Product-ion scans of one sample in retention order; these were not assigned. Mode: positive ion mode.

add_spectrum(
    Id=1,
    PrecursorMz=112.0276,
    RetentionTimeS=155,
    mz_array=np.array([90.946,94.020,99.511,100.518,108.519,109.518,112.027]),
    intensity_array=np.array([9.0,12.2,25.3,15.5,27.8,25.7,100.0])
)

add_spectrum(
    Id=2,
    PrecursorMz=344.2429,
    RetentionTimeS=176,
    mz_array=np.array([123.006,123.115,130.086,130.121,130.996,153.123,163.068,193.119,199.156,205.199,213.068,229.993,247.251,264.133,275.048,278.213,313.206,325.149,327.289,327.943,332.976,344.244]),
    intensity_array=np.array([11.8,36.3,9.7,9.3,10.1,11.0,9.7,10.1,9.3,10.5,9.7,8.9,13.1,11.8,9.7,14.3,16.0,14.3,12.2,9.3,9.7,100.0])
)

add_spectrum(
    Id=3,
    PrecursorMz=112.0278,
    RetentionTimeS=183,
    mz_array=np.array([80.010,84.014,88.952,93.013,97.016,99.022,100.021,109.018,110.026,112.028]),
    intensity_array=np.array([15.3,21.2,12.2,16.7,14.0,38.7,11.3,37.4,14.9,100.0])
)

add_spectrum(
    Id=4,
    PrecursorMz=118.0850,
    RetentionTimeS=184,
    mz_array=np.array([90.947,112.989,115.030,118.084]),
    intensity_array=np.array([4.7,6.4,10.1,100.0])
)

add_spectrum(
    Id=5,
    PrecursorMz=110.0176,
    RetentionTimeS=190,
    mz_array=np.array([86.008,87.002,96.009,99.012,99.947,108.018]),
    intensity_array=np.array([16.5,100.0,19.6,18.0,22.7,16.5])
)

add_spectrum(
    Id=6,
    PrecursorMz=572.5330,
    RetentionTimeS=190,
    mz_array=np.array([191.181,233.132,238.898,247.928,281.962,290.015,304.194,312.875,337.207,339.213,369.943,422.981,478.219,486.874,498.989,526.506,526.654,527.015,527.511,547.015,552.996,565.976]),
    intensity_array=np.array([12.7,11.8,11.8,13.2,15.9,15.0,18.2,15.0,16.8,28.2,15.5,14.1,11.8,14.1,12.7,100.0,18.2,12.7,12.3,27.3,13.2,12.3])
)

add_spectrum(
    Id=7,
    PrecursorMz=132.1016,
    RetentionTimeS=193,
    mz_array=np.array([86.094,87.090,87.104,104.009,108.985,112.026,113.963,120.019,132.100]),
    intensity_array=np.array([79.0,10.2,7.3,10.2,8.3,8.9,9.2,12.4,100.0])
)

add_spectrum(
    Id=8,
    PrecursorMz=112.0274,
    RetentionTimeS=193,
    mz_array=np.array([81.005,84.014,90.015,90.950,91.017,98.974,99.020,102.012,103.030,112.029]),
    intensity_array=np.array([9.8,8.7,17.7,5.1,18.1,7.1,31.9,10.2,15.0,100.0])
)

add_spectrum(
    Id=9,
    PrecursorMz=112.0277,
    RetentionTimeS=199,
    mz_array=np.array([79.015,80.014,81.011,84.012,88.000,88.023,93.018,98.016,99.017,102.027,106.026,107.013,107.022,112.027]),
    intensity_array=np.array([9.5,7.9,7.9,4.3,13.6,8.7,9.5,12.0,9.5,8.2,7.1,6.2,8.2,100.0])
)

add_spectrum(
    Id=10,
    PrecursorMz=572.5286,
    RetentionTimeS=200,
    mz_array=np.array([162.979,217.079,299.157,321.063,323.018,337.213,337.920,385.122,426.192,429.161,441.002,442.456,451.489,479.001,485.112,503.030,513.012,515.970,526.505,527.005,547.019,567.587]),
    intensity_array=np.array([11.0,8.8,9.9,8.1,9.2,13.8,10.6,8.8,8.5,8.5,8.8,9.9,8.1,11.3,8.8,10.2,21.6,10.2,100.0,11.3,9.2,8.5])
)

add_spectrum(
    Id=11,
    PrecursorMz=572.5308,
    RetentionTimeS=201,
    mz_array=np.array([132.004,136.931,227.114,229.923,276.992,279.922,319.210,326.111,337.201,339.219,379.970,380.122,445.103,463.027,507.506,509.130,526.503,527.010,531.773,535.527,543.495,565.973]),
    intensity_array=np.array([11.2,12.9,17.2,14.6,26.6,11.6,12.9,12.0,25.8,13.3,14.6,11.2,11.6,15.9,12.9,13.7,100.0,42.5,14.2,11.2,11.6,13.7])
)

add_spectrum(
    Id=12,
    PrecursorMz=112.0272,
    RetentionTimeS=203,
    mz_array=np.array([75.008,75.041,83.062,84.015,90.952,93.018,98.016,99.021,107.018,109.014,109.029,112.028]),
    intensity_array=np.array([13.4,7.1,6.0,8.2,5.4,33.8,15.3,17.6,9.1,8.0,6.0,100.0])
)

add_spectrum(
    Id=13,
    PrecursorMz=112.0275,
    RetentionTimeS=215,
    mz_array=np.array([82.010,84.014,88.015,93.018,97.008,98.026,99.020,107.009,107.022,109.020,112.027]),
    intensity_array=np.array([8.7,18.0,9.6,17.7,8.7,11.9,21.2,11.3,10.1,6.1,100.0])
)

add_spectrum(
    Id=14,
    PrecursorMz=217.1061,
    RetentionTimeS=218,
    mz_array=np.array([92.983,121.103,128.010,131.003,131.974,142.970,168.014,177.006,192.999,193.141,194.983,195.026,197.119,199.148,201.125,217.104]),
    intensity_array=np.array([11.4,10.5,13.6,18.2,7.7,10.9,20.0,21.4,10.9,14.1,11.4,11.4,13.2,10.0,8.6,100.0])
)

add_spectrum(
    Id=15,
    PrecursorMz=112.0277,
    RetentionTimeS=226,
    mz_array=np.array([81.959,84.013,88.022,88.949,90.946,93.019,98.019,99.019,99.945,100.941,106.028,112.028]),
    intensity_array=np.array([8.8,9.6,12.4,5.2,9.6,18.8,8.8,20.4,7.6,21.6,14.8,100.0])
)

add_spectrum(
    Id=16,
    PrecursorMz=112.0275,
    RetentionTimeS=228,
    mz_array=np.array([79.017,84.016,88.000,90.014,93.021,98.006,99.019,100.014,110.037,112.028]),
    intensity_array=np.array([15.1,33.8,18.7,9.6,11.9,18.3,17.3,11.0,15.5,100.0])
)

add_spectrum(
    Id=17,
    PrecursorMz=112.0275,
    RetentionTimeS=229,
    mz_array=np.array([79.995,84.011,93.019,98.020,99.018,109.021,112.027]),
    intensity_array=np.array([7.4,10.6,11.3,17.0,14.2,9.6,100.0])
)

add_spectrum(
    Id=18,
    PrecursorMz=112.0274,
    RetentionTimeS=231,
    mz_array=np.array([84.013,88.020,90.948,93.018,99.022,107.020,108.953,112.027]),
    intensity_array=np.array([21.2,11.2,5.3,32.9,22.6,6.2,7.9,100.0])
)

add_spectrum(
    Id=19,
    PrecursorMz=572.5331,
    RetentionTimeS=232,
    mz_array=np.array([112.087,149.008,175.992,217.040,238.957,260.090,319.191,321.215,325.068,337.206,368.446,377.124,377.980,419.156,432.929,488.749,506.967,519.233,526.507,527.008,531.513,552.527]),
    intensity_array=np.array([5.0,15.8,9.7,5.1,4.8,6.4,7.7,12.7,9.9,9.9,5.3,5.5,6.6,5.7,7.2,5.0,6.1,6.2,100.0,9.9,8.3,5.7])
)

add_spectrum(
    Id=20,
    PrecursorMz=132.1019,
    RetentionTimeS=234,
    mz_array=np.array([86.094,87.101,88.017,114.054,121.035,132.100]),
    intensity_array=np.array([100.0,5.8,4.9,4.9,5.4,77.0])
)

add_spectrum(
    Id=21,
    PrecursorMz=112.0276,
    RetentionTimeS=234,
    mz_array=np.array([90.015,93.019,97.010,98.012,99.023,103.023,107.020,112.029]),
    intensity_array=np.array([9.5,22.1,8.2,13.6,8.2,7.6,10.9,100.0])
)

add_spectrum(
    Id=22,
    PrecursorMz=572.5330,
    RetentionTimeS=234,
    mz_array=np.array([128.959,130.999,199.028,223.048,239.240,245.120,249.930,306.885,315.973,319.941,321.213,330.892,339.219,406.874,406.973,433.285,452.493,466.197,526.512,527.007,527.518,528.462]),
    intensity_array=np.array([10.0,19.5,10.0,10.0,10.9,14.8,13.8,10.5,13.3,10.5,14.3,11.9,25.7,14.3,10.5,15.7,12.4,10.5,100.0,19.5,15.2,20.0])
)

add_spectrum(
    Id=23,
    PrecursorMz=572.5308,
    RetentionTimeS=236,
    mz_array=np.array([131.000,229.928,232.918,239.055,337.210,354.008,376.042,429.275,433.962,442.487,453.977,483.226,510.676,515.287,524.884,526.506,526.992,527.026,527.518,535.501,543.508,546.291]),
    intensity_array=np.array([16.1,18.9,9.8,9.8,27.6,9.8,11.0,12.6,11.4,11.4,9.8,10.6,12.2,11.8,14.2,100.0,10.6,23.2,15.4,19.7,17.3,11.4])
)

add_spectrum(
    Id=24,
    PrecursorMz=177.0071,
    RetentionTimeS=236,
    mz_array=np.array([98.973,105.070,119.044,131.003,149.011,155.038,177.011]),
    intensity_array=np.array([23.1,30.8,35.2,69.2,39.6,47.2,100.0])
)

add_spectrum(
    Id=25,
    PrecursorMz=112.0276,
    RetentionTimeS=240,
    mz_array=np.array([75.007,89.012,90.016,93.021,98.017,98.970,99.021,100.988,106.027,109.026,110.015,112.027]),
    intensity_array=np.array([14.6,10.5,10.9,56.3,4.7,8.0,37.8,6.9,14.2,10.5,13.8,100.0])
)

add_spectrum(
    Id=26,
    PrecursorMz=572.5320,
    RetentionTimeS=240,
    mz_array=np.array([130.996,132.929,135.012,228.976,271.113,281.096,294.846,310.906,339.217,357.120,367.935,374.076,396.001,402.097,431.058,434.075,443.231,493.214,526.500,526.553,527.012,527.510]),
    intensity_array=np.array([10.9,11.3,16.5,13.5,13.9,11.3,18.7,13.9,14.3,11.3,15.6,12.6,14.8,11.3,11.3,13.0,15.2,13.0,100.0,17.4,35.2,20.4])
)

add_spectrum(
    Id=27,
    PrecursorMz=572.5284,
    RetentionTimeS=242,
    mz_array=np.array([131.001,134.952,187.952,265.103,276.990,317.104,324.917,337.968,350.928,387.101,389.114,396.484,443.931,454.956,503.720,504.145,512.547,526.506,526.555,526.622,543.504,565.954]),
    intensity_array=np.array([9.5,10.8,9.8,9.1,9.5,9.5,8.5,10.1,11.1,8.5,10.8,8.8,8.5,11.4,10.5,8.8,9.5,100.0,13.1,10.5,16.0,11.1])
)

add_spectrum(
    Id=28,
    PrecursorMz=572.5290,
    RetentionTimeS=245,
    mz_array=np.array([149.009,175.062,245.090,285.273,312.380,376.856,422.946,432.103,447.082,455.112,465.132,475.505,484.098,498.502,512.171,514.103,526.510,526.742,535.979,539.505,540.509,565.948]),
    intensity_array=np.array([13.7,8.4,8.4,8.4,10.6,8.4,8.7,19.0,11.4,9.9,12.9,16.3,8.4,9.9,9.5,12.2,100.0,9.9,14.5,20.2,19.4,9.9])
)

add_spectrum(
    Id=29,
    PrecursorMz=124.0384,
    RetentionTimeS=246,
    mz_array=np.array([113.960,124.039]),
    intensity_array=np.array([4.0,100.0])
)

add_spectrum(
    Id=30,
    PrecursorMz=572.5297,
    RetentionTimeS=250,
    mz_array=np.array([131.007,149.008,202.979,213.911,242.008,271.118,293.124,300.002,317.864,339.218,373.138,377.981,383.150,417.211,442.726,459.098,498.207,498.505,523.935,526.509,527.009,528.506]),
    intensity_array=np.array([10.2,9.2,9.2,12.0,11.3,11.7,12.0,11.3,9.2,11.3,9.5,15.6,12.4,9.2,11.7,9.2,12.4,15.2,9.2,100.0,14.8,10.6])
)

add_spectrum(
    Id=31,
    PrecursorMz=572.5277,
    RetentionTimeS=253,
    mz_array=np.array([131.002,141.159,149.000,174.007,248.861,309.076,317.059,367.099,372.984,379.162,382.045,387.471,464.519,481.178,494.219,526.505,527.018,531.508,535.507,543.493,561.985,565.968]),
    intensity_array=np.array([10.9,7.6,8.1,7.0,6.4,8.4,6.7,8.4,10.4,6.7,7.3,8.1,7.6,6.7,8.7,100.0,24.1,11.2,17.9,6.7,8.4,7.0])
)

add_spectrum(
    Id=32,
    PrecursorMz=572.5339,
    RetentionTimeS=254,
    mz_array=np.array([80.948,248.982,250.895,270.006,288.945,312.195,317.178,337.212,339.207,339.237,348.985,372.983,374.896,385.843,405.035,424.471,456.883,468.948,503.170,526.507,527.007,547.025]),
    intensity_array=np.array([13.6,11.4,13.6,14.0,11.8,10.0,10.3,27.7,9.2,12.5,13.6,10.3,9.6,10.0,11.8,10.0,10.3,9.6,14.0,100.0,23.2,11.4])
)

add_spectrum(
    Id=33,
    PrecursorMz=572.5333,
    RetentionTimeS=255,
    mz_array=np.array([192.906,253.009,263.015,313.099,318.089,337.210,391.153,397.234,413.281,458.426,481.249,509.696,526.505,527.009,531.497,531.538,531.782,535.121,535.510,537.517,552.024,553.010]),
    intensity_array=np.array([12.5,11.7,12.1,11.7,15.3,10.9,19.4,16.1,11.7,11.3,16.9,10.9,100.0,68.2,21.0,15.7,15.7,11.7,18.5,12.1,12.5,10.9])
)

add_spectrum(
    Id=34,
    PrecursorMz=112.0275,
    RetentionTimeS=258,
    mz_array=np.array([84.015,88.006,90.015,90.946,93.019,99.023,107.011,112.027]),
    intensity_array=np.array([15.1,5.5,6.9,4.4,6.9,18.3,6.0,100.0])
)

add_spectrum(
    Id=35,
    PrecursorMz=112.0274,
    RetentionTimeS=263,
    mz_array=np.array([84.011,88.008,89.012,90.013,93.019,99.020,100.012,100.942,102.030,107.022,110.029,112.027]),
    intensity_array=np.array([9.2,12.6,12.3,28.8,25.5,18.7,8.3,6.4,4.0,19.0,8.6,100.0])
)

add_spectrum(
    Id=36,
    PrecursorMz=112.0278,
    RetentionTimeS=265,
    mz_array=np.array([78.996,84.013,84.995,93.021,93.077,98.986,99.020,99.094,99.114,99.888,100.015,106.011,112.028]),
    intensity_array=np.array([7.9,19.9,8.1,23.9,4.2,5.6,25.9,3.1,5.3,6.7,8.7,6.7,100.0])
)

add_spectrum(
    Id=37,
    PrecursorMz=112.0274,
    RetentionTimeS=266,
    mz_array=np.array([79.018,88.004,90.012,93.020,97.007,97.028,98.007,99.020,100.016,112.027]),
    intensity_array=np.array([7.2,5.5,10.9,23.0,5.7,7.0,5.7,7.0,8.1,100.0])
)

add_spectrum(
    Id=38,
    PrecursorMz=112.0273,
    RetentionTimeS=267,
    mz_array=np.array([75.046,81.010,84.015,88.006,93.019,98.017,106.950,109.034,112.029]),
    intensity_array=np.array([12.3,15.4,27.3,16.5,56.9,10.0,14.2,4.6,100.0])
)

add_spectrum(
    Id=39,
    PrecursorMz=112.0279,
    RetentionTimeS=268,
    mz_array=np.array([79.017,90.014,90.948,93.019,99.017,100.982,107.023,109.016,112.027]),
    intensity_array=np.array([9.7,14.9,5.6,58.6,35.1,12.3,13.1,17.9,100.0])
)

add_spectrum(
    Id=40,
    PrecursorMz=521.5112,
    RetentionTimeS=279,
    mz_array=np.array([169.014,393.240,429.170,429.205,431.221,434.989,442.983,489.494,498.321,498.494,498.997,499.490,501.004,507.500,508.005,508.458,508.513,509.998,516.499,518.994,519.158,519.218]),
    intensity_array=np.array([4.7,4.9,4.7,12.6,8.6,4.7,4.3,9.6,4.3,100.0,14.1,4.0,5.7,79.9,18.0,4.7,6.5,5.3,4.7,12.0,4.5,4.1])
)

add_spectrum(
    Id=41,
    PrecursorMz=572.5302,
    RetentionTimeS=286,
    mz_array=np.array([116.981,130.999,151.002,180.894,262.051,284.006,285.125,305.996,374.053,386.108,408.087,424.158,432.692,489.097,490.716,526.436,526.502,527.018,527.506,528.542,531.500,540.496]),
    intensity_array=np.array([8.3,15.5,11.0,7.9,9.3,9.3,10.0,9.7,9.0,7.6,11.4,8.3,8.3,8.3,10.0,13.1,100.0,10.3,11.7,9.0,9.7,7.6])
)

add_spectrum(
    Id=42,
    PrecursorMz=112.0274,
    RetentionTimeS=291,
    mz_array=np.array([84.013,88.001,90.016,93.019,96.991,97.008,98.978,107.022,112.027]),
    intensity_array=np.array([15.7,13.0,11.7,47.3,11.7,19.3,5.7,6.0,100.0])
)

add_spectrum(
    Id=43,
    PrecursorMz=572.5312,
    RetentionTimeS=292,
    mz_array=np.array([205.092,264.999,294.034,316.062,341.171,372.058,389.931,400.008,443.082,443.687,524.236,526.504,527.031,527.149,531.503,535.518,540.521,543.517,546.235,547.034,548.018,556.924]),
    intensity_array=np.array([12.0,11.6,10.3,10.7,16.1,13.6,10.7,13.6,9.9,9.9,9.9,100.0,22.3,13.2,17.4,11.2,14.9,10.7,11.2,9.9,13.6,13.2])
)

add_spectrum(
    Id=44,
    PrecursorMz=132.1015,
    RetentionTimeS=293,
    mz_array=np.array([86.094,88.038,90.941,104.007,123.013,132.104]),
    intensity_array=np.array([75.2,5.2,3.8,3.2,5.6,100.0])
)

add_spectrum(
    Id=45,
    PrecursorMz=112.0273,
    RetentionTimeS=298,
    mz_array=np.array([81.009,84.016,93.019,98.006,99.017,103.020,112.027]),
    intensity_array=np.array([8.2,22.5,5.9,7.9,22.0,6.8,100.0])
)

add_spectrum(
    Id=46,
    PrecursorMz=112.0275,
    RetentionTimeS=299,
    mz_array=np.array([77.996,88.014,89.001,93.019,96.931,97.006,98.020,99.020,100.011,101.011,106.022,106.965,107.021,108.954,112.027]),
    intensity_array=np.array([7.1,13.3,8.3,8.5,3.4,6.0,8.7,18.2,8.0,6.2,11.0,6.4,6.9,4.1,100.0])
)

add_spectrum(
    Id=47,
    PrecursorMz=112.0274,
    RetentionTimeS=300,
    mz_array=np.array([75.040,82.978,84.013,88.022,90.014,93.019,94.065,97.010,99.022,110.012,112.028]),
    intensity_array=np.array([6.5,3.8,7.7,8.5,14.1,9.9,4.4,6.9,28.0,5.2,100.0])
)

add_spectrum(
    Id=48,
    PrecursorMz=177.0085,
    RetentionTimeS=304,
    mz_array=np.array([130.995,140.967,146.975,149.013,155.035,159.000,159.019,161.096,177.006]),
    intensity_array=np.array([20.2,26.9,31.9,72.3,18.5,17.7,12.6,16.8,100.0])
)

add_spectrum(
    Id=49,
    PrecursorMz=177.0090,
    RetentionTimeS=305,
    mz_array=np.array([102.092,116.970,119.050,131.001,146.958,148.081,149.012,150.014,151.968,154.988,156.035,159.007,161.011,167.026,173.031,177.008]),
    intensity_array=np.array([14.5,10.1,13.5,44.4,10.1,12.1,37.2,6.8,7.7,11.1,12.6,9.7,5.8,34.3,11.6,100.0])
)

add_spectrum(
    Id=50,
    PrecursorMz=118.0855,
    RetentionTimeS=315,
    mz_array=np.array([85.946,91.056,100.114,107.023,118.084]),
    intensity_array=np.array([3.5,4.7,6.3,5.1,100.0])
)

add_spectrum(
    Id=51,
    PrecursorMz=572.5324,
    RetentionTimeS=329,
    mz_array=np.array([131.003,260.066,267.026,320.153,321.935,321.998,335.173,336.994,375.745,395.990,405.190,451.488,474.981,495.214,503.034,516.616,526.141,526.500,527.004,527.233,537.976,540.513]),
    intensity_array=np.array([13.1,13.6,18.4,12.1,12.6,24.3,16.5,13.1,14.1,16.5,12.1,14.6,12.6,15.1,12.6,12.1,12.6,100.0,25.2,15.5,12.1,15.1])
)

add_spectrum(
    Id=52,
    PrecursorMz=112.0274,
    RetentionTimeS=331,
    mz_array=np.array([75.007,84.012,88.004,90.013,92.912,93.020,98.008,99.020,100.033,103.017,107.024,110.014,110.032,112.029]),
    intensity_array=np.array([15.5,9.7,7.9,12.2,4.7,24.5,15.1,16.9,8.3,12.2,15.5,13.7,10.4,100.0])
)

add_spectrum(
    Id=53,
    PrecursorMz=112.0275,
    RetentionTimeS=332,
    mz_array=np.array([87.997,90.946,93.017,98.007,99.020,112.027]),
    intensity_array=np.array([8.5,5.4,13.0,8.8,10.2,100.0])
)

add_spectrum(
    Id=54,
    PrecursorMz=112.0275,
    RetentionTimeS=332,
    mz_array=np.array([88.023,90.014,94.065,97.008,97.027,99.017,100.991,106.030,110.010,112.028]),
    intensity_array=np.array([12.7,13.8,7.6,5.5,7.8,8.8,4.8,7.4,8.5,100.0])
)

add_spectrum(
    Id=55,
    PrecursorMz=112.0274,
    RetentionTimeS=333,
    mz_array=np.array([75.006,78.996,88.019,89.008,93.021,98.018,99.021,100.952,106.013,110.029,112.026]),
    intensity_array=np.array([5.2,7.8,5.5,6.1,4.2,5.2,17.9,3.1,6.1,6.1,100.0])
)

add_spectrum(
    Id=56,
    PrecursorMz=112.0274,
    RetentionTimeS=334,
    mz_array=np.array([84.015,90.012,90.947,99.018,109.028,110.043,112.028]),
    intensity_array=np.array([23.8,14.3,12.3,4.5,10.7,8.2,100.0])
)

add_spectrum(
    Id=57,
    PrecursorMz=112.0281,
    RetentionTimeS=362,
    mz_array=np.array([84.014,88.003,92.029,93.017,97.009,98.982,99.017,102.023,103.004,106.027,112.028]),
    intensity_array=np.array([23.9,12.2,8.7,11.7,13.0,8.7,47.4,10.9,18.3,8.7,100.0])
)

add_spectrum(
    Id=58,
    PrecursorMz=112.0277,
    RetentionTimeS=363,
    mz_array=np.array([75.008,90.014,92.025,93.020,97.026,98.018,99.006,101.009,106.028,112.026]),
    intensity_array=np.array([7.6,13.0,6.3,13.0,11.3,7.4,6.7,6.1,6.9,100.0])
)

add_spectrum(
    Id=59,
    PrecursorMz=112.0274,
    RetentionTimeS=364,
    mz_array=np.array([84.015,88.005,93.018,97.007,98.006,99.020,106.015,112.027]),
    intensity_array=np.array([10.9,7.9,21.4,7.9,7.9,22.6,8.8,100.0])
)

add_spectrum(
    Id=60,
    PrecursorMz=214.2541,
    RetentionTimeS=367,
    mz_array=np.array([124.988,125.981,128.988,131.935,133.914,149.944,155.971,170.936,184.984,186.008,195.112,205.035,209.983,214.256]),
    intensity_array=np.array([5.1,12.5,9.8,6.6,6.4,7.2,10.4,6.4,7.2,7.2,6.9,4.3,7.7,100.0])
)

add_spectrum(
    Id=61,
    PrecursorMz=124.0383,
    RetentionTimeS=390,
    mz_array=np.array([109.942,124.038]),
    intensity_array=np.array([3.5,100.0])
)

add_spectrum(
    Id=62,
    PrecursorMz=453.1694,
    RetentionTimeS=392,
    mz_array=np.array([127.013,147.965,170.014,229.921,230.993,240.048,251.064,266.844,271.084,318.190,322.213,326.809,338.031,362.236,368.442,373.249,376.036,405.231,423.263,428.916,451.294,453.170]),
    intensity_array=np.array([13.2,9.4,10.1,8.0,8.7,8.7,8.3,11.1,8.7,10.1,8.3,8.3,13.5,8.0,8.7,10.1,10.1,22.6,9.0,10.4,8.0,100.0])
)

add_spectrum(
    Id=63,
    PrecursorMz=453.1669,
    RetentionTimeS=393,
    mz_array=np.array([86.058,88.041,107.967,140.001,173.224,243.024,266.925,271.979,294.970,311.091,316.251,321.212,323.149,326.968,340.299,342.276,377.153,398.189,413.104,413.262,421.100,453.168]),
    intensity_array=np.array([11.8,8.6,10.0,6.8,14.3,7.9,7.2,10.4,7.5,10.4,9.0,10.8,7.5,13.6,9.0,8.2,7.2,9.7,8.6,14.7,9.0,100.0])
)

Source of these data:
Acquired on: maXis
Run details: run type: blank
Title: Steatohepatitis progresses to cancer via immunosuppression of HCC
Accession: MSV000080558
